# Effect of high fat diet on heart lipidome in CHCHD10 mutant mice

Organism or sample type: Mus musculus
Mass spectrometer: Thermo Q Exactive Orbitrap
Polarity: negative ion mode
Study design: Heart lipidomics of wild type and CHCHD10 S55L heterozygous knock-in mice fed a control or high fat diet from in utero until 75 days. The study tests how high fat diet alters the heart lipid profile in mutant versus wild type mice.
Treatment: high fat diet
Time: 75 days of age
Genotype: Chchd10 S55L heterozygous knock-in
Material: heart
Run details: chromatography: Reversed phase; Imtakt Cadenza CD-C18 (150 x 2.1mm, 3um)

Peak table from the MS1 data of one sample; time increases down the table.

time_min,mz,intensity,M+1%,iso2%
7.01,647.3511,7.6e4,44,-
7.03,574.3173,1.9e5,31,-
7.05,466.2941,6.2e5,26,-
7.05,615.2665,6.7e4,30,-
7.07,547.2780,2.5e5,34,-
7.07,598.2747,2.1e5,28,7
7.07,438.3004,1.7e5,26,-
7.07,592.2581,9.7e4,26,-
7.07,582.2594,9.6e4,28,-
7.07,666.2629,8.0e4,31,-
7.07,546.2611,7.6e4,-,-
7.07,925.6069,7.5e4,54,-
7.07,534.2819,6.6e4,31,-
7.07,947.5883,6.1e4,60,-
7.07,660.2460,5.4e4,36,-
7.07,614.2488,5.2e4,-,-
7.09,560.2771,1.2e5,23,-
7.09,309.2802,1.0e5,19,-
7.09,520.2591,7.4e4,-,-
7.09,498.3805,7.0e4,36,-
7.15,271.2283,2.5e5,19,-
7.17,585.3529,2.0e5,27,-
7.17,558.3342,8.3e4,31,35
7.17,620.3352,6.9e4,-,-
7.19,636.3506,3.3e5,33,6
7.19,704.3383,1.1e5,34,-
7.19,508.3417,8.6e4,27,-
7.19,653.3424,6.0e4,24,-
7.21,550.3177,1.5e5,30,-
7.21,464.3164,1.3e5,30,-
7.28,594.3790,9.8e4,30,10
7.28,437.2682,5.2e4,26,-
7.32,626.3489,1.1e5,33,8
7.32,516.3911,7.1e4,31,-
7.32,327.2909,7.0e4,24,-
7.40,756.3071,1.0e5,-,-
7.40,789.3138,9.2e4,-,-
7.40,762.2963,5.0e4,-,-
7.42,772.3244,2.7e5,-,-
7.42,694.3080,1.3e5,-,-
7.42,788.2987,1.0e5,-,-
7.42,689.3241,9.6e4,-,-
7.42,576.3326,9.1e4,-,-
7.42,450.2998,7.9e4,-,-
7.44,698.3199,4.9e5,47,-
7.44,626.3201,3.2e5,41,31
7.44,1149.6849,1.7e5,63,-
7.44,1211.6816,1.3e5,-,-
7.44,718.2899,1.1e5,-,-
7.44,489.3124,8.7e4,-,-
7.46,1176.6999,3.7e5,68,-
7.46,293.1758,3.4e5,-,-
7.46,568.7245,1.8e5,-,-
7.46,568.2892,1.7e5,-,-
7.46,1466.9708,1.6e5,-,-
7.46,1190.6426,1.4e5,102,-
7.46,513.3370,1.3e5,-,-
7.46,1566.9632,1.2e5,-,-
7.48,1221.6822,2.8e5,68,-
7.48,713.2840,2.7e5,-,-
7.48,283.2639,2.0e5,-,-
7.48,612.3882,1.8e5,38,-
7.48,691.0011,1.8e5,-,-
7.48,709.2901,1.0e5,-,-
7.48,650.9507,5.0e4,-,-
7.49,1003.6727,3.6e5,72,-
7.49,714.2928,2.7e5,-,-
7.49,1175.6860,2.6e5,-,-
7.49,367.2640,5.8e4,-,-
7.49,834.5311,5.2e4,-,-
7.51,1081.6968,5.3e5,53,54
7.51,612.3520,5.2e5,45,-
7.51,1143.6954,4.9e5,58,-
7.51,621.3366,3.9e5,-,-
7.51,716.2923,2.8e5,37,-
7.51,1244.6853,2.1e5,-,-
7.51,568.7140,2.1e5,-,-
7.51,567.9983,1.8e5,-,-
7.51,1243.6726,1.4e5,-,-
7.51,1212.6880,1.3e5,-,-
7.51,755.2965,1.2e5,-,-
7.53,652.3236,5.9e5,-,-
7.53,271.2278,1.7e5,-,-
7.53,236.1051,9.0e4,-,-
7.55,1227.7003,4.2e5,73,20
7.55,594.3779,3.9e5,40,-
7.55,682.3416,1.3e5,-,-
7.55,709.4413,1.1e5,-,-
7.55,611.3674,7.2e4,-,-
7.57,720.3108,2.2e5,-,-
7.57,622.3379,1.1e5,-,-
7.57,1245.6886,7.6e4,-,-
7.57,668.2869,7.0e4,-,-
7.57,777.2772,5.8e4,-,-
7.57,1217.6708,5.6e4,-,-
7.57,656.3765,5.3e4,-,-
7.57,507.3274,4.9e4,-,-
7.59,653.3417,4.7e5,30,-
7.59,688.3209,3.3e5,26,-
7.59,772.3242,2.5e5,32,-
7.59,766.3075,1.9e5,40,-
7.59,628.3174,1.2e5,-,-
7.59,781.2727,1.1e5,74,-
7.59,705.3106,9.8e4,-,-
7.59,506.3246,8.2e4,-,-
7.59,736.2769,6.4e4,-,-
7.59,1279.6692,5.7e4,-,-
7.59,695.3121,4.9e4,-,-
7.61,647.3497,2.6e5,30,-
7.61,513.0635,2.1e5,-,-
7.61,721.3277,1.8e5,33,-
7.61,840.3118,8.9e4,21,-
7.61,788.2987,8.3e4,-,-
7.61,834.2954,7.9e4,58,-
7.61,643.3122,7.5e4,-,-
7.61,737.3021,5.8e4,50,-
7.61,329.0469,5.7e4,-,-
7.61,805.2894,5.3e4,-,-
7.61,711.2981,5.0e4,-,-
7.63,603.1138,2.4e5,37,12
7.63,593.0847,1.1e5,36,48
7.63,756.3084,1.0e5,-,-
7.63,789.3136,9.4e4,34,-
7.63,564.3316,7.2e4,-,-
7.63,670.3301,5.5e4,-,-
7.63,762.2960,5.3e4,-,-
7.65,620.1042,4.6e5,38,20
7.65,450.2992,3.0e5,28,-
7.65,671.1008,6.6e4,43,-
7.67,575.3288,1.0e5,48,44
7.71,323.2591,2.1e5,17,-
7.73,602.3482,3.6e5,34,-
7.73,1139.6503,1.1e5,-,-
7.73,539.2723,1.0e5,-,-
7.73,752.2587,7.9e4,-,-
7.73,1088.6499,7.0e4,-,-
7.73,701.2643,6.3e4,-,-
7.73,685.2449,6.1e4,-,-
7.75,1004.6765,4.5e5,42,14
7.75,1071.6592,1.9e5,68,-
7.75,648.2217,1.1e5,-,-
7.75,582.2355,1.0e5,59,-
7.75,650.2231,7.7e4,-,-
7.75,662.2400,5.7e4,-,-
7.77,1103.5648,1.6e5,-,-
7.77,1000.5853,1.6e5,72,-
7.77,1069.5884,1.5e5,-,-
7.77,567.2928,1.1e5,-,-
7.77,984.1509,1.1e5,-,-
7.77,1083.5328,8.6e4,-,-
7.77,1051.5221,7.8e4,-,-
7.77,828.3568,7.1e4,-,-
7.79,1442.9425,5.5e5,82,41
7.79,564.2692,4.9e5,-,-
7.79,625.2304,2.8e5,44,-
7.79,564.2872,1.7e5,-,-
7.79,480.0318,1.7e5,-,-
7.79,1059.6025,1.7e5,46,-
7.79,605.1747,1.6e5,54,59
7.79,1005.5908,1.5e5,-,-
7.79,1484.9885,1.3e5,92,-
7.79,1041.5672,1.0e5,-,-
7.79,650.9496,8.7e4,-,-
7.79,1562.8985,5.6e4,-,-
7.79,1050.5172,5.0e4,-,-
7.81,610.2672,6.0e5,35,-
7.81,1486.9066,3.7e5,70,37
7.81,283.2634,3.5e5,13,-
7.81,1014.5377,3.1e5,59,-
7.81,231.9315,2.9e5,-,-
7.81,1045.5786,2.7e5,-,-
7.81,672.3365,2.5e5,36,-
7.81,667.3953,2.1e5,49,-
7.81,543.3048,1.9e5,15,-
7.81,628.2396,1.7e5,-,-
7.81,544.2799,1.7e5,-,-
7.81,1113.5663,1.5e5,60,-
7.81,1480.8914,1.2e5,90,-
7.81,570.2793,1.2e5,-,-
7.81,1502.8784,1.1e5,-,-
7.81,1495.8550,1.1e5,107,-
7.81,1025.5971,7.3e4,-,-
7.81,566.2705,4.9e4,-,-
7.82,1051.5955,5.2e5,57,18
7.82,538.2680,4.2e5,-,-
7.82,580.2346,3.5e5,35,-
7.82,999.5821,3.3e5,-,-
7.82,1081.5854,2.9e5,41,24
7.82,678.2553,2.2e5,40,-
7.82,1067.5689,1.8e5,-,-
7.82,1046.5955,1.2e5,-,-
7.82,480.0415,1.1e5,-,-
7.82,1061.5533,9.6e4,74,103
7.82,594.2897,9.1e4,-,-
7.82,627.2580,9.0e4,-,-
7.82,822.4262,8.5e4,-,-
7.82,1506.9686,8.5e4,108,-
7.82,634.8820,8.4e4,-,-
7.82,1104.5680,8.0e4,-,-
7.82,639.2842,7.9e4,-,-
7.84,632.2582,2.7e5,-,-
7.84,1119.5847,1.6e5,53,-
7.84,480.5787,1.3e5,-,-
7.84,746.2430,9.8e4,-,-
7.84,1136.5678,9.2e4,-,-
7.84,1135.5563,8.1e4,-,-
7.84,1555.8953,7.8e4,-,-
7.84,630.2365,5.6e4,-,-
7.86,600.2687,3.5e5,32,-
7.86,1068.5843,2.7e5,-,-
7.86,693.2201,1.1e5,66,-
7.86,1082.5276,8.1e4,-,-
7.86,987.6413,6.6e4,-,-
7.86,629.2409,5.7e4,-,-
7.86,675.2152,5.3e4,-,-
7.86,248.9215,5.2e4,-,-
7.86,689.2254,5.2e4,-,-
7.86,716.2122,5.0e4,-,-
7.88,506.3250,4.4e5,31,-
7.88,633.2764,2.4e5,34,-
7.88,581.2612,1.6e5,-,-
7.88,540.2643,1.3e5,26,-
7.88,700.2467,1.2e5,-,-
7.88,649.2495,7.6e4,-,-
7.88,474.3094,5.2e4,-,-
7.90,684.2721,3.1e5,33,3
7.90,701.2624,1.2e5,25,-
7.90,606.2557,1.2e5,18,41
7.90,668.2559,1.1e5,18,-
7.90,421.2724,1.1e5,-,-
7.90,752.2598,9.5e4,-,-
7.90,473.3065,8.0e4,-,-
7.90,620.3345,6.8e4,-,-
7.90,554.2423,6.1e4,-,-
7.90,685.2457,5.9e4,-,-
7.90,674.2435,5.3e4,-,-
7.92,514.1664,2.0e5,41,-
7.94,475.1636,7.9e4,32,-
7.94,412.2109,7.9e4,-,-
7.94,650.2656,6.5e4,-,-
7.94,457.1914,6.3e4,-,-
7.94,427.1586,6.2e4,35,-
7.98,582.3779,4.9e4,34,-
8.00,622.3753,7.2e4,32,-
8.02,494.3260,1.0e5,37,-
8.06,552.3682,1.9e5,30,7
8.06,623.3511,9.9e4,34,-
8.08,649.3674,3.0e5,37,9
8.15,648.3915,8.8e4,33,-
8.23,576.3336,1.8e5,30,-
8.25,549.3163,5.0e4,43,45
8.27,582.3788,3.1e5,33,6
8.27,722.4631,7.6e4,40,-
8.29,500.2089,5.4e4,24,-
8.33,554.3838,1.2e5,34,-
8.37,602.3491,5.0e5,31,5
8.37,575.3299,1.9e5,-,-
8.37,675.3826,1.3e5,39,10
8.37,403.1587,1.1e5,24,-
8.37,422.1328,9.1e4,28,21
8.37,494.1614,8.6e4,39,-
8.37,539.3532,7.1e4,23,-
8.37,577.3258,6.5e4,38,-
8.37,466.0720,6.3e4,-,-
8.37,464.0750,5.7e4,32,-
8.37,367.2644,5.7e4,32,-
8.39,946.3508,3.6e5,58,17
8.39,490.1670,2.0e5,38,-
8.39,451.1642,1.8e5,25,38
8.39,433.1912,1.4e5,23,-
8.39,709.3997,1.2e5,54,44
8.39,449.1636,1.1e5,26,-
8.39,929.3609,1.0e5,81,23
8.39,481.3328,1.0e5,41,-
8.39,388.2114,9.8e4,15,-
8.39,519.1514,8.1e4,26,33
8.39,481.1134,8.1e4,-,-
8.39,558.1545,7.9e4,46,13
8.39,919.3322,7.7e4,46,47
8.39,417.2138,6.7e4,34,-
8.39,752.3971,5.4e4,54,-
8.39,501.1789,5.4e4,-,-
8.39,707.3982,5.1e4,40,-
8.39,371.2207,5.0e4,-,-
8.41,387.2105,6.3e4,-,-
8.41,508.2138,5.6e4,36,-
8.41,439.2087,4.9e4,33,-
8.43,473.2831,5.9e4,33,-
8.45,236.1056,6.2e4,-,-
8.47,337.3115,5.1e4,-,-
8.49,549.2931,5.0e5,26,7
8.49,929.6380,2.1e5,47,15
8.49,522.2736,1.6e5,26,34
8.49,951.6198,1.6e5,58,11
8.49,668.2783,1.6e5,38,-
8.49,564.2397,6.9e4,26,47
8.49,736.2661,6.4e4,32,-
8.49,730.2484,5.7e4,-,-
8.49,311.2958,5.1e4,-,-
8.51,600.2904,4.6e5,30,5
8.51,562.2925,1.7e5,26,-
8.51,584.2751,1.5e5,37,-
8.51,594.2732,1.5e5,36,-
8.51,617.2816,1.4e5,25,-
8.51,548.2765,1.3e5,-,-
8.51,662.2609,9.1e4,33,-
8.51,616.2642,8.7e4,-,-
8.51,590.2613,7.8e4,31,26
8.51,652.2617,6.4e4,30,-
8.51,685.2696,6.3e4,35,-
8.51,565.2669,6.0e4,34,-
8.51,684.2507,5.8e4,-,-
8.57,490.3310,1.3e5,29,-
8.61,329.2491,7.6e4,23,-
8.61,485.0697,5.9e4,21,-
8.64,776.1275,5.7e4,40,26
8.66,494.3262,1.9e5,26,-
8.68,628.3649,8.0e4,38,-
8.68,971.5077,6.8e4,63,24
8.74,466.3315,2.5e5,26,6
8.74,347.0404,9.6e4,11,-
8.76,473.2834,7.6e4,31,-
8.78,311.1692,6.2e5,17,5
8.78,325.1847,6.1e5,21,4
8.78,339.2003,3.9e5,23,5
8.78,293.1764,2.8e5,20,-
8.78,297.1534,2.3e5,17,9
8.78,466.1671,2.1e5,32,7
8.78,363.2104,1.2e5,-,-
8.78,364.2115,1.1e5,20,-
8.78,236.1058,8.0e4,19,-
8.78,634.8825,6.9e4,49,31
8.78,221.1550,6.9e4,11,-
8.78,470.1615,6.8e4,27,-
8.78,440.0751,6.8e4,24,92
8.78,650.9508,6.7e4,42,-
8.78,455.1134,6.5e4,-,-
8.78,454.1143,6.4e4,-,-
8.78,439.1920,5.5e4,-,-
8.78,242.9438,5.3e4,-,-
8.80,379.1585,3.0e5,18,6
8.80,231.9319,1.9e5,-,-
8.80,398.1326,1.5e5,27,34
8.80,481.3333,1.4e5,36,-
8.80,265.1483,1.1e5,15,-
8.80,534.1548,1.1e5,42,-
8.80,427.1641,9.5e4,22,38
8.80,457.1139,9.2e4,22,41
8.80,642.3970,8.9e4,52,14
8.80,451.1156,6.5e4,-,-
8.80,658.3911,5.7e4,44,-
8.80,499.3649,5.2e4,33,-
8.82,551.3300,1.3e5,33,36
8.82,561.3589,6.9e4,40,-
8.82,995.1939,6.2e4,48,-
8.84,578.3492,2.9e5,35,-
8.84,299.2596,2.9e5,18,-
8.84,515.3533,5.8e4,29,-
8.84,1012.1847,4.9e4,34,-
8.97,604.3653,3.8e5,33,7
8.97,825.1099,2.7e5,54,26
8.97,842.0998,2.3e5,48,27
8.97,577.3461,1.4e5,-,-
8.97,971.5080,9.4e4,60,21
8.97,587.3750,8.8e4,35,-
8.97,797.1149,7.7e4,43,78
8.97,541.3693,6.0e4,37,-
8.97,815.0807,5.1e4,38,61
9.01,249.9786,1.7e5,-,-
9.03,325.2755,1.6e5,21,-
9.14,329.2493,1.5e5,20,-
9.18,596.3945,3.0e5,34,7
9.22,649.3671,7.6e4,39,-
9.24,945.4891,3.9e5,51,20
9.24,1013.4769,1.0e5,46,-
9.24,1030.4668,6.3e4,-,-
9.24,961.4634,5.3e4,50,-
9.28,630.3803,1.3e5,40,-
9.30,523.2633,1.3e5,26,40
9.30,549.2666,9.0e4,-,-
9.32,601.2800,2.7e5,38,-
9.32,669.2676,1.1e5,35,-
9.32,595.2631,9.6e4,27,-
9.32,585.2645,9.6e4,30,-
9.32,618.2719,8.1e4,40,-
9.32,953.5996,8.0e4,64,27
9.32,563.2827,7.5e4,43,-
9.32,566.2564,6.3e4,35,-
9.32,305.2488,5.4e4,17,-
9.34,663.2503,6.0e4,38,-
9.34,617.2534,5.1e4,-,-
9.53,945.4897,3.9e5,50,-
9.55,1013.4774,9.7e4,51,18
9.55,1030.4667,6.6e4,44,22
9.61,508.3416,1.5e5,28,-
9.61,736.5211,7.2e4,53,-
9.72,949.5238,1.3e5,55,17
9.78,677.3984,1.7e5,37,10
9.82,651.3827,1.5e5,40,9
9.82,1030.4666,1.2e5,45,14
